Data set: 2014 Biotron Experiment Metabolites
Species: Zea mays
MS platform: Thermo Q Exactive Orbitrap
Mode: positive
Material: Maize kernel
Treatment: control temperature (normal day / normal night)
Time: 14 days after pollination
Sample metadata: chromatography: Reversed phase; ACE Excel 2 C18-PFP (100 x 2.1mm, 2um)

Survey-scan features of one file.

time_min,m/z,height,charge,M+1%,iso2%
13.65,335.219,2.2e5,1,20,-
13.65,149.023,1.6e5,-,-,-
13.65,89.507,2.8e5,-,-,-
13.65,167.034,1.6e5,-,-,-
13.65,249.185,1.3e5,1,19,-
13.66,279.159,2.7e5,1,21,-
13.66,337.274,1.8e5,-,-,-
13.66,311.221,1.1e5,1,22,-
13.67,302.305,1.9e5,1,21,-
13.67,83.081,1.3e5,-,-,-
13.67,333.204,1.1e5,-,-,-
13.68,355.284,1.5e5,1,21,-
13.68,539.319,1.4e5,1,27,-
13.68,534.364,9.8e4,1,30,-
13.69,337.105,6.4e5,1,20,-
13.69,149.060,2.2e5,1,12,-
13.69,83.041,1.2e5,-,-,-
13.71,313.236,3.0e5,1,19,-
13.71,435.252,2.7e5,-,-,-
13.71,308.279,1.2e5,-,-,-
13.71,291.253,1.1e5,-,-,-
13.71,307.224,1.0e5,-,-,-
13.72,279.232,1.2e5,-,-,-
13.73,457.232,1.3e5,1,25,-
13.74,499.314,1.5e5,1,29,-
13.74,272.295,1.2e5,1,25,-
13.75,399.250,1.7e6,1,18,3
13.75,421.233,1.4e6,1,19,4
13.75,457.304,3.8e5,1,21,-
13.75,417.240,1.3e5,1,30,-
13.76,480.309,1.2e5,1,28,-
13.77,90.527,6.7e5,-,-,-
13.77,83.081,1.2e5,-,-,-
13.78,89.507,2.8e5,-,-,-
13.78,269.209,3.2e5,1,15,-
13.79,247.227,2.8e5,1,16,-
13.80,170.096,1.3e5,-,-,-
13.81,90.507,1.1e5,-,-,-
13.83,110.522,3.6e5,-,-,-
13.83,83.041,1.6e5,-,-,-
13.85,316.284,1.2e5,1,23,-
13.85,518.323,7.1e5,1,27,-
13.85,81.521,6.5e5,-,-,-
13.85,83.069,1.7e5,-,-,-
13.85,83.081,1.5e5,-,-,-
13.86,296.259,1.6e6,1,20,2
13.86,354.311,4.3e5,1,19,-
13.86,271.227,1.7e5,-,-,-
13.86,288.161,1.6e5,-,-,-
13.86,539.319,1.3e5,1,28,-
13.87,83.081,1.2e5,-,-,-
13.87,281.248,1.2e5,-,-,-
13.87,334.215,1.0e5,-,-,-
13.88,89.507,3.2e5,-,-,-
13.89,145.050,1.0e5,-,-,-
13.90,81.521,5.9e5,-,-,-
13.91,90.527,5.3e5,-,-,-
13.91,279.102,1.8e5,1,21,-
13.93,240.232,2.2e5,-,-,-
13.93,111.541,1.8e5,-,-,-
13.95,89.507,3.2e5,-,-,-
13.96,81.521,5.8e5,-,-,-
13.96,204.138,2.6e5,1,13,-
13.97,110.522,4.0e5,-,-,-
13.97,89.507,3.2e5,-,-,-
13.98,83.053,1.4e5,-,-,-
13.99,83.041,1.5e5,-,-,-
14.02,297.262,2.2e5,1,10,-
14.03,81.521,5.6e5,-,-,-
14.03,83.081,1.4e5,-,-,-
14.03,90.507,1.1e5,-,-,-
14.04,522.356,5.1e5,1,31,5
14.04,89.507,3.5e5,-,-,-
14.06,83.041,1.3e5,-,-,-
14.06,81.521,5.1e5,-,-,-
14.06,209.154,1.8e5,-,-,-
14.07,308.089,1.9e5,-,-,-
14.07,83.081,1.3e5,-,-,-
14.08,83.081,1.5e5,-,-,-
14.09,89.507,3.6e5,-,-,-
14.10,81.521,4.8e5,-,-,-
14.10,90.507,1.0e5,-,-,-
14.11,272.259,1.2e5,1,18,-
14.11,110.522,4.6e5,-,-,-
14.11,90.527,4.4e5,-,-,-
14.11,83.053,1.2e5,-,-,-
14.12,90.507,9.9e4,-,-,-
14.14,81.521,4.5e5,-,-,-
14.16,83.041,1.4e5,-,-,-
14.17,89.507,4.1e5,-,-,-
14.17,269.211,2.0e5,-,-,-
14.20,81.521,3.9e5,-,-,-
14.21,83.081,1.6e5,-,-,-
14.23,83.053,1.6e5,-,-,-
14.24,110.522,4.8e5,-,-,-
14.24,83.042,1.1e5,-,-,-
14.25,83.081,1.5e5,-,-,-
14.27,110.522,4.9e5,-,-,-
14.27,81.521,3.8e5,-,-,-
14.27,295.227,3.1e5,-,-,-
